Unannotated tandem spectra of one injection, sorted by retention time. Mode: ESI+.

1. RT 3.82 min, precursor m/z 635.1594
	349.0402, 100
	351.0402, 58
	350.0407, 32
	253.0435, 29
	252.0354, 25
	226.9994, 18
	189.0961, 18
	270.0427, 18
	352.0481, 14
	556.9837, 14
	146.0633, 14
	231.9165, 14
	268.0247, 13
	328.9290, 13
	105.9643, 12
	167.1446, 12
	188.0603, 12
	254.0306, 12
	347.0306, 12
	309.9885, 11
	334.0046, 11
	440.9711, 11
	133.9817, 11
	184.0707, 11
	137.8192, 10
	254.1386, 10
	334.8609, 10
	122.8626, 10

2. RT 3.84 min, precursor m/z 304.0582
	216.9517, 100
	117.0688, 52
	244.9849, 18
	118.0785, 10
	217.9533, 7
	245.0112, 7
	119.0771, 7
	158.1198, 6
	244.8680, 6
	216.8511, 6
	163.9054, 6
	102.1053, 5
	116.0674, 5
	118.0269, 5
	187.2369, 5
	91.0490, 5
	198.9846, 5
	205.9996, 5
	304.0552, 5
	173.0483, 5
	89.0377, 5
	172.9895, 5
	178.9455, 5
	243.1518, 5
	253.9133, 5
	112.0755, 4
	130.9489, 4
	135.9889, 4

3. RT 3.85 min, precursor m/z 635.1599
	349.0432, 100
	351.0428, 51
	252.0283, 33
	146.0616, 15
	350.0452, 14
	254.0291, 14
	256.0395, 11
	255.0333, 11
	353.0345, 11
	272.0382, 11
	270.0378, 10
	237.0028, 10
	352.0423, 9
	147.0606, 9
	334.0165, 9
	162.0177, 7
	243.0773, 7
	252.0741, 7
	253.0344, 7
	298.8800, 7
	251.1175, 7
	321.9993, 7
	189.1071, 7
	306.0083, 7
	226.1366, 6
	253.9577, 6
	303.9751, 6
	250.0127, 6

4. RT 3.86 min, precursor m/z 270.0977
	144.0804, 100
	97.0110, 81
	173.0834, 60
	145.0883, 55
	130.0647, 48
	174.0874, 35
	158.0591, 32
	146.0585, 23
	118.0639, 22
	117.0600, 21
	159.0679, 15
	200.0524, 13
	172.0747, 11
	98.0156, 11
	133.0535, 11
	143.0756, 9
	199.0481, 9
	103.0527, 8
	227.0400, 7
	131.0670, 7
	146.0926, 7
	132.0443, 6
	134.0574, 6
	158.0964, 6
	160.0742, 6
	212.0487, 6
	145.0542, 6
	91.0522, 6

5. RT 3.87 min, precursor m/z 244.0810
	146.0603, 100
	148.0734, 90
	118.0641, 82
	117.0571, 69
	119.0691, 47
	146.1088, 43
	133.0710, 40
	139.0581, 40
	97.0095, 38
	128.1017, 34
	132.0418, 32
	143.0433, 32
	103.0521, 31
	120.0824, 30
	211.1071, 30
	133.0546, 28
	197.0410, 28
	85.9862, 27
	147.0668, 27
	144.0830, 27
	186.0352, 27
	149.0857, 26
	187.0410, 25
	115.8895, 23
	121.9137, 23
	163.0378, 23
	172.1294, 22
	209.0676, 22

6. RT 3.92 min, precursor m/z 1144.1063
	223.0966, 100
	224.0956, 39
	943.9766, 22
	657.2539, 16
	259.0773, 14
	949.1765, 14
	201.7852, 14
	714.0049, 13
	764.7939, 13
	701.6461, 12
	776.0857, 12
	889.7449, 12
	546.9822, 12
	163.1446, 11
	301.2004, 11
	922.0256, 11
	830.1518, 10
	880.0058, 10
	435.2061, 10
	224.1687, 9
	319.8923, 9
	944.9747, 9
	684.6846, 9
	954.6047, 9
	461.2439, 9
	738.7701, 9
	418.9601, 8
	797.8771, 8

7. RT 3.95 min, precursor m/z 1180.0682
	259.0580, 100
	944.0444, 31
	242.0762, 19
	943.9896, 19
	403.9464, 19
	424.9287, 18
	648.7753, 17
	819.8842, 17
	757.2606, 16
	260.0519, 15
	175.9470, 15
	232.9270, 14
	375.1729, 13
	898.8628, 13
	999.7198, 13
	754.9948, 12
	944.9926, 12
	962.2939, 12
	441.7448, 12
	741.9432, 12
	876.7375, 12
	944.9313, 12
	589.9769, 11
	625.0631, 11
	651.4445, 10
	945.0353, 10
	893.6016, 8
	702.6636, 8

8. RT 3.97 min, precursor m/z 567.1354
	246.0778, 100
	229.0514, 57
	204.0521, 45
	248.0738, 29
	187.0264, 22
	382.0780, 20
	398.0938, 19
	202.0367, 17
	271.0677, 16
	333.0862, 15
	204.0874, 15
	274.0527, 15
	249.2886, 14
	159.8867, 14
	226.1757, 14
	263.0985, 14
	353.1731, 14
	265.1057, 14
	157.0980, 13
	204.0277, 13
	338.1763, 13
	168.9792, 13
	230.9569, 13
	228.9529, 13
	247.0775, 13
	415.1145, 13
	155.0318, 12
	184.1561, 12

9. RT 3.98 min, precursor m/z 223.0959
	134.9420, 100
	178.9404, 70
	196.9463, 70
	154.0669, 65
	133.0689, 63
	124.0637, 56
	148.9567, 54
	213.0667, 54
	131.9280, 46
	138.9573, 30
	159.0649, 19
	203.0199, 19

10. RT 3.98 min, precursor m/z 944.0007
	943.9869, 100
	158.9771, 85
	187.0139, 63
	430.9196, 60
	261.0546, 59
	216.1281, 57
	627.1555, 57
	740.7518, 53
	495.7765, 47
	845.5861, 43
	904.3918, 43
	426.7939, 40
	555.9376, 37
	648.8217, 37
	501.8083, 36
	595.6570, 36
	721.7697, 35
	465.2194, 33
	594.8460, 33
	707.0608, 31
	860.6364, 27
	833.7518, 25
	851.6216, 24
	929.0742, 23
	862.1668, 21
	531.7618, 9

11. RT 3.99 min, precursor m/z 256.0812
	153.0206, 100
	155.0195, 63
	170.0474, 36
	154.0242, 34
	125.1076, 33
	172.0424, 33
	93.0582, 25
	128.0271, 22
	118.0541, 20
	142.1364, 20
	171.0549, 18
	167.1282, 17
	130.0235, 16
	98.0957, 13
	139.0068, 13
	101.0976, 12
	180.0146, 12
	128.0089, 10
	111.0004, 10
	159.1603, 10
	129.0298, 10
	100.1119, 10
	131.0258, 10
	185.1190, 9
	141.0029, 9
	112.9985, 9
	114.9953, 8
	178.0161, 8

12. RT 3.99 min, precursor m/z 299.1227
	159.0687, 100
	130.0653, 48
	131.0753, 32
	241.0535, 26
	122.9643, 22
	256.0782, 22
	223.1026, 22
	97.0073, 21
	132.0743, 17
	147.0358, 17
	279.1637, 15
	162.1928, 15
	160.0746, 14
	212.1420, 14
	98.0125, 14
	239.1494, 13
	184.0401, 13
	201.9239, 13
	125.0054, 13
	159.8315, 13
	201.1272, 13
	226.0771, 13
	257.1014, 12
	224.0557, 12
	239.0482, 12
	117.9989, 12
	152.9843, 12
	198.1323, 12

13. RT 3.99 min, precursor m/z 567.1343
	229.0520, 100
	246.0723, 79
	231.0472, 50
	248.0769, 48
	187.0283, 39
	230.0542, 38
	263.1010, 28
	293.1039, 27
	174.0778, 23
	225.2489, 23
	232.0654, 22
	184.1535, 22
	204.0677, 21
	189.0289, 20
	202.0229, 20
	206.0568, 20
	416.1176, 19
	184.7834, 19
	394.4668, 19
	247.9394, 18
	149.0661, 18
	167.1294, 18
	404.8794, 18
	417.8367, 18
	145.0116, 17
	264.2769, 17
	383.0671, 17
	271.0729, 16

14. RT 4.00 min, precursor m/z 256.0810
	153.0200, 100
	155.0185, 79
	172.0438, 45
	126.0084, 32
	178.0182, 32
	170.0480, 30
	93.0572, 27
	142.1343, 26
	125.1040, 24
	130.0228, 22
	154.0216, 22
	98.0952, 21
	110.9994, 17
	128.0274, 17
	100.9463, 16
	216.0636, 15
	239.1312, 15
	108.0790, 14
	128.0083, 14
	167.1302, 14
	198.1547, 14
	126.1137, 14
	129.0316, 14
	127.0206, 13
	100.1169, 13
	131.0128, 13
	168.0260, 13
	171.0565, 13

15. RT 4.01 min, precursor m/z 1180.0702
	259.0537, 100
	943.9909, 16
	709.0359, 14
	449.3532, 13
	944.2654, 12
	259.1361, 12
	886.9809, 12
	254.9486, 11
	808.0797, 11
	1097.6417, 11
	572.2452, 11
	685.8571, 10
	260.0598, 10
	871.7186, 10
	245.9689, 9
	760.6223, 9
	945.0034, 9
	959.5370, 9
	481.2993, 9
	666.6865, 9
	678.7503, 9
	133.9266, 8
	258.0500, 8
	261.1799, 8
	555.7410, 8
	74.9191, 8
	772.1321, 8
	927.5640, 8

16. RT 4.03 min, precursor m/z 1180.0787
	259.0563, 100
	943.9991, 20
	260.0565, 16
	261.1187, 9
	849.0615, 9
	228.1225, 8
	277.0642, 8
	651.1147, 8
	944.3140, 8
	259.1285, 7
	264.0148, 7
	685.4607, 7
	321.1038, 7
	944.9920, 7
	998.9023, 7
	997.6132, 6
	603.0579, 6
	132.9884, 6
	924.4687, 6
	188.9622, 6
	804.1069, 6
	819.9473, 6
	1085.5748, 6
	932.4982, 6
	936.3981, 6
	178.0787, 5
	257.0757, 5
	441.9165, 5

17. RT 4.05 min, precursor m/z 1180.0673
	259.0551, 100
	943.9986, 43
	944.9898, 31
	260.0603, 25
	441.5067, 21
	944.9495, 21
	1054.8956, 20
	132.8967, 17
	693.0322, 17
	261.1445, 16
	938.7995, 16
	1025.6562, 16
	952.5460, 15
	135.0044, 15
	354.1950, 15
	710.9026, 14
	960.8813, 14
	56.0800, 13
	343.2240, 13
	535.7390, 13
	750.6867, 13
	727.2658, 13
	914.0176, 13
	260.0970, 12
	328.8067, 12
	510.6612, 12
	868.0380, 11
	887.3780, 11

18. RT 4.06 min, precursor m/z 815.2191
	457.0793, 100
	415.0685, 53
	417.0692, 47
	460.0920, 34
	425.0622, 30
	459.0751, 30
	416.0754, 24
	467.0774, 23
	468.0805, 22
	439.0696, 21
	469.0801, 20
	182.9131, 17
	397.0568, 17
	426.0712, 14
	251.0232, 14
	470.1147, 14
	440.0676, 13
	269.1981, 13
	257.2098, 13
	456.1969, 12
	132.9219, 12
	396.8499, 12
	450.2185, 12
	427.0826, 11
	290.9170, 11
	438.8260, 11
	458.0787, 11
	259.0437, 11

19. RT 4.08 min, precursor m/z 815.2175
	457.0800, 100
	415.0720, 92
	417.0679, 46
	458.0878, 43
	815.2054, 40
	459.0758, 38
	467.0786, 36
	397.0615, 33
	439.0619, 33
	416.0728, 31
	425.0840, 23
	425.0562, 23
	428.0703, 18
	348.8441, 17
	399.0375, 15
	426.0696, 15
	427.0610, 15
	668.8723, 15
	93.0945, 15
	338.0849, 14
	179.1081, 14
	443.8014, 14
	456.8731, 14
	185.9919, 14
	201.0565, 14
	460.0892, 13
	468.1127, 13
	418.0630, 13

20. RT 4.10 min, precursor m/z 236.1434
	142.1224, 100
	136.0531, 38
	186.9350, 22
	124.1368, 18
	155.9153, 18
	124.1146, 17
	100.9004, 16
	150.1006, 16
	129.8627, 15
	112.1072, 14
	138.0448, 13
	234.0982, 13
	137.0576, 13
	189.0745, 8

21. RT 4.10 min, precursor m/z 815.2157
	415.0720, 100
	459.0804, 75
	815.2229, 73
	417.0685, 69
	427.0739, 68
	458.0822, 61
	457.0803, 52
	439.0699, 49
	425.0666, 46
	399.0546, 39
	469.0663, 31
	82.0640, 31
	440.0662, 31
	397.0593, 27
	397.1949, 24
	426.7814, 24
	305.0885, 24
	697.7138, 23
	460.0913, 23
	468.0807, 23
	308.0786, 22
	415.1315, 21
	467.0654, 21
	386.8745, 20
	365.6850, 19
	416.0901, 19
	426.0718, 19
	174.1303, 19

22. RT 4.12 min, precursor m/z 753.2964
	377.1490, 100
	335.1385, 66
	378.1524, 32
	336.1429, 23
	379.1574, 8

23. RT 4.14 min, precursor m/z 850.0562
	808.0090, 100
	675.9846, 45
	445.2406, 44
	809.0227, 39
	452.8786, 32
	732.0827, 30
	328.9618, 29
	107.9672, 28
	512.5247, 28
	399.1248, 28
	340.9784, 27
	381.0050, 27
	635.2505, 26
	661.3012, 25
	807.8870, 25
	161.0338, 24
	315.1542, 24
	655.9534, 24
	808.9799, 24
	399.1527, 23
	676.9976, 23
	246.9124, 22
	402.2004, 22
	471.9702, 22
	558.6576, 22
	628.2870, 21
	675.9683, 21
	352.1415, 19

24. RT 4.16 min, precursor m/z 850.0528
	807.9888, 100
	182.9723, 28
	173.9858, 27
	361.9682, 24
	139.9185, 22
	237.9353, 22
	676.0563, 20
	676.9933, 20
	580.7557, 19
	656.9731, 19
	720.6786, 19
	218.9194, 19
	523.0222, 19
	543.9468, 19
	706.0497, 19
	808.9945, 19
	312.9850, 18
	664.2319, 18
	368.9729, 18
	706.4517, 17
	442.9295, 17
	563.9522, 17
	695.9743, 17
	552.8301, 16
	693.9962, 16
	809.9757, 16
	439.9981, 16
	451.9260, 16

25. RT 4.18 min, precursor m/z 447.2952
	447.2927, 100
	136.0750, 29
	371.2515, 27
	359.2474, 26
	188.1125, 25
	288.0591, 25
	358.0639, 23
	200.8309, 22
	270.9088, 22
	294.1203, 21
	93.9896, 20
	238.9713, 20
	337.0978, 19
	358.8703, 18
	200.1602, 16
	141.0297, 16
	176.9996, 14
	352.9154, 14

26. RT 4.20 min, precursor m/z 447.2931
	447.2975, 100
	249.7824, 22
	145.0979, 21
	125.0833, 20
	294.9776, 19
	272.1354, 19
	290.9035, 19
	361.0641, 18
	185.0784, 17
	402.9594, 16
	431.8456, 16
	288.0009, 16
	397.2229, 16
	266.8913, 15
	224.2345, 15
	302.9995, 15
	268.0728, 14
	140.9800, 13
	297.8216, 13
	279.1970, 12
	345.1738, 10
	409.9573, 9
	316.8315, 8
	313.9402, 7
	279.9157, 4
	176.8262, 2

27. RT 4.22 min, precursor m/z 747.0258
	404.9763, 100
	295.9603, 77
	370.9851, 63
	272.0129, 56
	287.9860, 56
	336.9964, 52
	372.9949, 50
	329.9329, 46
	158.1252, 46
	366.9716, 44
	372.9587, 43
	254.9066, 41
	271.9186, 39
	158.1120, 38
	256.9198, 37
	273.0113, 36
	406.9722, 36
	238.0061, 35
	199.1224, 34
	330.9322, 34
	160.0277, 34
	234.2535, 33
	279.9761, 32
	456.8178, 32
	331.9431, 31
	376.9524, 31
	121.9445, 30
	357.9695, 30

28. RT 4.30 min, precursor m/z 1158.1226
	237.1112, 100
	238.1118, 37
	943.9990, 20
	237.7756, 14
	590.5620, 13
	238.0765, 11
	701.7407, 11
	938.3719, 11
	237.0321, 10
	842.5956, 10
	239.0817, 10
	794.9672, 10
	888.6465, 9
	1107.8918, 9
	154.0569, 8
	241.0553, 8
	868.8702, 8
	621.7734, 8
	630.7436, 8
	808.2940, 8
	873.6051, 8
	882.1381, 8
	1092.8785, 8
	583.7668, 8
	932.8685, 8
	191.0966, 7
	1073.5353, 7
	838.4410, 7

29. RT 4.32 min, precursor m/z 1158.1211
	237.1095, 100
	238.1124, 45
	943.9858, 34
	241.1219, 24
	235.0430, 22
	237.0765, 21
	241.0678, 21
	638.6965, 21
	239.1096, 20
	194.8013, 20
	210.1828, 19
	843.9832, 19
	478.9965, 19
	761.8740, 17
	618.2947, 17
	203.0680, 17
	602.7403, 16
	852.8354, 16
	794.8722, 16
	301.2245, 15
	548.6966, 15
	852.1904, 15
	942.6268, 15
	965.9406, 15
	820.4261, 14
	241.1853, 14
	850.8198, 13
	650.7643, 13

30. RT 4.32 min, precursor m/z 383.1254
	97.0098, 100
	256.1607, 38
	336.0714, 38
	212.1147, 37
	242.0639, 34
	295.1962, 34
	193.0137, 34
	184.0670, 33
	186.0955, 33
	197.1389, 33
	207.0352, 32
	268.0689, 32
	237.1072, 31
	240.0559, 31
	314.2115, 31
	240.0394, 30
	133.0711, 29
	215.1284, 29
	227.0596, 29
	244.0777, 29
	104.0777, 28
	150.9821, 27
	221.1159, 27
	318.1646, 27
	253.0577, 26
	270.0887, 26
	282.0908, 26
	313.2069, 26

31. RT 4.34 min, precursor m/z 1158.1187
	237.1105, 100
	944.0220, 24
	129.0542, 16
	148.0666, 15
	240.0863, 13
	217.2589, 12
	238.1085, 12
	318.1683, 12
	107.9859, 12
	716.6774, 11
	83.1168, 11
	449.9526, 11
	1151.6418, 11
	75.8835, 10
	235.1072, 10
	784.0072, 10
	213.1277, 10
	236.1628, 10
	810.9622, 10
	814.5652, 10
	1121.9418, 9
	764.2164, 9
	978.6074, 8
	944.9938, 8
	239.1176, 7
	270.1362, 7
	847.8214, 7
	945.9971, 7

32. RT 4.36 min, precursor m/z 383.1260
	97.0111, 100
	268.0727, 54
	241.0648, 38
	270.0969, 36
	281.9472, 36
	145.0523, 34
	282.1912, 34
	239.0419, 33
	242.0764, 32
	99.0060, 32
	125.0387, 31
	302.9058, 31
	366.0923, 31
	98.0122, 30
	186.0861, 30
	185.0837, 30
	241.0432, 30
	323.2008, 28
	295.1860, 27
	184.0751, 26
	193.0165, 26
	228.0534, 26
	240.0532, 25
	156.0806, 24
	187.0955, 24
	130.0646, 24
	269.0969, 24
	318.7827, 24

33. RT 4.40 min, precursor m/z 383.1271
	97.0108, 100
	240.0464, 33
	186.0982, 27
	269.0874, 27
	242.0642, 25
	268.0731, 24
	98.0135, 24
	254.0626, 19
	239.0285, 18
	241.0535, 18
	159.0753, 17
	185.0881, 15
	131.0708, 14
	157.0979, 14
	154.0753, 13
	263.0422, 13
	132.0811, 13
	130.0713, 12
	304.1365, 12
	179.0627, 12
	184.0750, 12
	185.0421, 12
	213.0578, 12
	260.3152, 12
	168.0723, 11
	193.0173, 11
	241.1110, 11
	272.1515, 11

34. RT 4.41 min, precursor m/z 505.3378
	505.3338, 100
	263.7754, 15
	303.0927, 14
	127.0003, 14
	184.1614, 14
	202.1217, 13
	331.2180, 13
	347.7704, 13
	182.0365, 12
	498.2652, 12
	395.6611, 12
	400.8523, 12
	226.9575, 11
	315.1011, 11
	312.2143, 11
	238.0274, 10
	279.1168, 10
	291.0933, 10
	201.1299, 10
	211.1939, 10
	343.0247, 9
	221.7703, 9
	293.1650, 8
	340.1922, 8
	370.0479, 8
	323.2220, 8
	269.0902, 8
	298.1374, 7

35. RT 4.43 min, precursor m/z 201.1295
	117.0697, 100
	115.0546, 47
	118.0745, 27
	103.0535, 23
	129.0684, 23
	128.0650, 21
	144.0569, 18
	91.0553, 18
	155.0875, 15
	105.0687, 15
	141.0740, 14
	145.0667, 14
	116.0595, 13
	173.0974, 11
	154.0866, 10
	126.0444, 8
	111.0706, 8
	119.0876, 8
	155.0627, 8
	69.9532, 8
	117.1024, 8
	65.0451, 7
	127.0519, 7
	130.0827, 7
	46.0493, 7
	74.0688, 7
	142.0851, 7
	153.0690, 7

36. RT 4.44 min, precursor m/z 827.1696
	291.0976, 100
	445.0440, 36
	332.9925, 34
	559.2081, 32
	348.0263, 31
	219.1198, 28
	331.0131, 28
	348.0393, 28
	333.0281, 26
	543.0885, 25
	365.0572, 24
	240.9103, 24
	495.1205, 24
	560.2150, 24
	335.0096, 23
	292.0949, 22
	349.0262, 22
	453.0184, 22
	425.7868, 22
	582.2629, 21
	307.7536, 21
	234.0950, 20
	332.0035, 20
	397.3058, 20
	223.1003, 20
	334.0059, 19
	449.0457, 19
	541.2117, 19

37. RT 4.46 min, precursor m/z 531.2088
	285.0813, 100
	289.0766, 73
	259.0951, 52
	294.0834, 49
	201.1267, 41
	303.0868, 38
	203.0425, 37
	277.0758, 36
	173.0264, 34
	139.0064, 34
	277.1169, 34
	286.0896, 33
	159.0258, 32
	296.0895, 32
	120.9947, 31
	123.0073, 31
	246.0469, 31
	257.0959, 31
	260.1001, 31
	239.0666, 29
	271.0555, 29
	202.1275, 29
	264.1313, 29
	141.0178, 28
	322.1067, 28
	241.0839, 27
	173.0499, 27
	269.1133, 27

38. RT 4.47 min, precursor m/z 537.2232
	291.0962, 100
	292.1019, 58
	381.0402, 38
	97.0767, 38
	423.0152, 36
	293.0952, 35
	201.1214, 34
	230.1139, 33
	170.0547, 30
	171.8998, 30
	294.1850, 30
	434.9405, 28
	468.2592, 28
	331.1712, 28
	308.0855, 27
	405.2398, 27
	106.9666, 26
	154.9947, 26
	294.2259, 26
	372.1339, 26
	497.3286, 26
	250.9349, 26
	403.8427, 26
	238.9189, 25
	255.9506, 24
	503.0216, 24
	227.2336, 23
	241.0834, 22

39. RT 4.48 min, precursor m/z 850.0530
	807.9975, 100
	347.1584, 35
	596.6821, 30
	116.1061, 28
	370.3200, 27
	403.8987, 27
	675.9794, 26
	153.0877, 25
	639.3255, 25
	454.0188, 25
	695.8486, 24
	360.8749, 23
	437.8342, 23
	808.9941, 23
	250.1662, 23
	299.9135, 23
	606.8127, 22
	562.9987, 21
	737.1105, 21
	789.9589, 21
	592.0047, 21
	305.0850, 20
	436.7729, 20
	645.6517, 20
	806.3967, 20
	294.1781, 19
	328.9510, 19
	463.9279, 19

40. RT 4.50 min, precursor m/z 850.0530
	808.0022, 100
	809.0813, 39
	808.9909, 33
	356.9121, 32
	695.9378, 32
	389.9574, 31
	288.0082, 27
	348.9742, 27
	460.9704, 27
	716.0220, 25
	623.6959, 25
	814.0368, 25
	594.0305, 24
	175.9894, 23
	290.9271, 23
	318.9853, 22
	563.9814, 22
	809.0088, 22
	437.7551, 22
	451.9518, 22
	235.1468, 20
	359.0661, 20
	441.9961, 20
	636.1589, 20
	834.2054, 20
	606.9646, 20
	711.6191, 20
	565.9777, 19

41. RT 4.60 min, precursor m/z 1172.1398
	251.1243, 100
	944.0060, 25
	945.0153, 21
	252.1279, 20
	944.2712, 15
	253.1326, 14
	895.2747, 14
	672.8053, 14
	81.9234, 13
	571.1029, 13
	875.9602, 13
	252.0490, 13
	265.9652, 13
	203.1644, 12
	1099.9504, 12
	275.0420, 12
	1018.4342, 12
	682.8006, 11
	874.7648, 11
	893.1975, 11
	594.9427, 11
	823.6102, 11
	1006.7619, 11
	888.7004, 10
	249.1315, 10
	648.7553, 10
	671.7887, 10
	813.8265, 10

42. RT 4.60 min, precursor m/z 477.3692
	250.1764, 100
	266.1501, 44
	251.1783, 23
	235.7881, 17
	217.0242, 16
	106.9666, 16
	145.0235, 16
	237.8402, 16
	251.1234, 16
	210.1279, 15
	57.0876, 14
	244.8806, 14
	267.1676, 14
	251.1162, 13
	224.0496, 13
	224.0883, 13
	234.0128, 13
	151.1508, 12
	202.0511, 12
	248.8112, 12
	287.1239, 12
	342.8553, 12
	186.9349, 12
	252.1849, 12
	303.1136, 12
	164.9826, 11
	243.2017, 11
	340.8975, 11

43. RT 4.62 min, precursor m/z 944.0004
	943.9894, 100
	697.2248, 48
	509.1465, 46
	135.0067, 45
	251.1272, 44
	525.9578, 44
	250.1765, 37
	481.9588, 37
	539.9762, 36
	478.4261, 35
	657.9481, 35
	770.7335, 32
	776.7957, 32
	626.0392, 30
	701.7411, 30
	725.9406, 30
	857.7656, 30
	704.9398, 29
	616.7220, 28
	718.2552, 28
	263.0584, 26
	807.2481, 26
	789.9532, 25
	871.5656, 25
	739.0732, 24
	780.0441, 23
	267.1090, 22
	670.6699, 22

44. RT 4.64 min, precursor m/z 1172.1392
	251.1262, 100
	252.1286, 18
	943.9877, 12
	132.9770, 9
	805.9083, 8
	465.8417, 8
	253.1215, 8
	244.1710, 7
	779.0159, 7
	825.6792, 7
	1026.8036, 6
	267.0927, 6
	944.0877, 6
	945.0099, 6
	687.7345, 6
	249.0750, 6
	250.1850, 6
	552.3671, 6
	655.7393, 6
	131.9073, 5
	302.1994, 5
	523.2363, 5
	746.7056, 5
	172.0068, 5
	345.0589, 5
	945.9966, 5
	251.0799, 5
	856.5826, 5

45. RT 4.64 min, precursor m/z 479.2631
	250.1778, 100
	251.1830, 13
	251.1242, 13
	208.0272, 9
	164.9238, 9
	266.1583, 9
	151.0016, 8
	251.0736, 8
	252.1286, 8
	252.1827, 7
	235.1285, 7
	143.0862, 7
	309.1098, 7
	267.0862, 7
	268.1802, 7
	322.8752, 7
	165.0031, 7
	213.1189, 7
	414.8678, 7
	267.1219, 6
	234.0524, 6
	218.9106, 6
	189.0087, 6
	101.9265, 6
	49.0310, 5
	446.1986, 5
	119.0150, 5
	228.9348, 5

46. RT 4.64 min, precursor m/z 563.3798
	563.3763, 100
	295.1517, 11
	348.0995, 11
	406.3061, 11
	252.9250, 10
	387.2541, 9
	246.0749, 9
	373.0904, 9
	256.7280, 9
	478.0212, 9
	335.1854, 8
	376.3729, 8
	403.6506, 8
	470.0912, 8
	389.9023, 8
	334.9085, 8
	337.1523, 8
	250.1756, 7
	398.0758, 7
	441.1345, 7
	500.6539, 7
	554.4412, 7
	220.9324, 7
	303.7307, 7
	322.2498, 7
	341.2320, 7
	468.3064, 7
	470.1861, 7

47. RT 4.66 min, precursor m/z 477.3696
	250.1774, 100
	252.1753, 12
	251.1816, 11
	141.1855, 8
	295.2064, 7
	138.0975, 7
	243.0837, 7
	321.0680, 7
	334.3259, 6
	330.7908, 6
	294.0653, 6
	344.8703, 5
	215.0320, 5
	171.9963, 5
	200.0699, 5
	168.1342, 5
	254.0625, 5
	457.3409, 5
	475.3313, 5
	237.9783, 5
	323.8915, 5
	384.1387, 5
	453.9337, 4
	358.1915, 4
	249.2069, 4

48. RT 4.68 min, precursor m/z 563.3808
	563.3745, 100
	250.1800, 3
	139.0722, 3
	258.8018, 3
	256.9864, 2
	545.3605, 2
	400.4102, 2
	334.1768, 2
	303.9492, 2
	427.2830, 2
	490.7679, 2
	532.8497, 2
	559.5706, 2
	560.9603, 2
	185.1188, 2
	294.1029, 2
	371.2397, 2
	444.4136, 2
	133.9864, 2
	233.0456, 2
	451.4142, 2
	534.8408, 2
	402.3800, 2
	273.1638, 2
	539.0977, 2
	302.2548, 2
	442.8081, 2
	372.2538, 2

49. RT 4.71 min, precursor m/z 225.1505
	170.0939, 100
	225.1541, 62
	171.1031, 41
	191.1022, 39
	135.1246, 35
	114.9509, 32
	139.0462, 28
	105.0179, 27
	150.0614, 27
	177.0875, 27
	149.0956, 26
	105.0680, 25
	166.8103, 24
	175.1507, 24
	164.9187, 24
	168.0800, 23
	178.0999, 23
	107.0818, 22
	138.9642, 21
	154.0618, 21
	166.9672, 20
	95.0868, 20
	156.0793, 20
	167.0726, 20
	210.1206, 20
	123.0810, 19
	147.1138, 19
	115.0555, 19

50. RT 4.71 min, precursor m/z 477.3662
	250.1776, 100
	251.1826, 43
	475.2619, 19
	249.9552, 16
	324.2427, 14
	102.0873, 13
	286.1062, 13
	474.3209, 13
	247.1331, 12
	197.0774, 12
	268.8781, 12
	371.8649, 12
	127.8293, 11
	111.0245, 10
	140.1069, 9
	361.9871, 9
	328.0238, 9
	449.1842, 9
	406.8116, 9
	251.0483, 8
	264.1085, 7
	304.0532, 6
	254.8849, 4
	354.0188, 4

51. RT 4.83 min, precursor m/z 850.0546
	807.9939, 100
	808.9777, 36
	675.9902, 35
	630.1096, 32
	274.9069, 32
	655.9691, 31
	524.1111, 29
	288.9278, 29
	501.0195, 29
	791.4366, 28
	279.2002, 26
	450.9030, 26
	543.9518, 26
	599.8953, 26
	153.0557, 24
	480.9982, 24
	806.8413, 23
	173.0735, 23
	319.9459, 22
	810.0049, 22
	633.6567, 21
	635.0102, 21
	808.0720, 21
	522.2946, 20
	249.9051, 19
	106.9563, 18
	506.8141, 18
	550.0403, 18

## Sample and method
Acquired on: maXis
Preparation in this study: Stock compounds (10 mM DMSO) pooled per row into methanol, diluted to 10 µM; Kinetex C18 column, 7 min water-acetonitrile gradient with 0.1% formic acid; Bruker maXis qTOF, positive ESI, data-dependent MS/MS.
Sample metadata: run type: standard; extract: methanol; dose: 10 µM
Study: NIH Pharmacologically Active Library
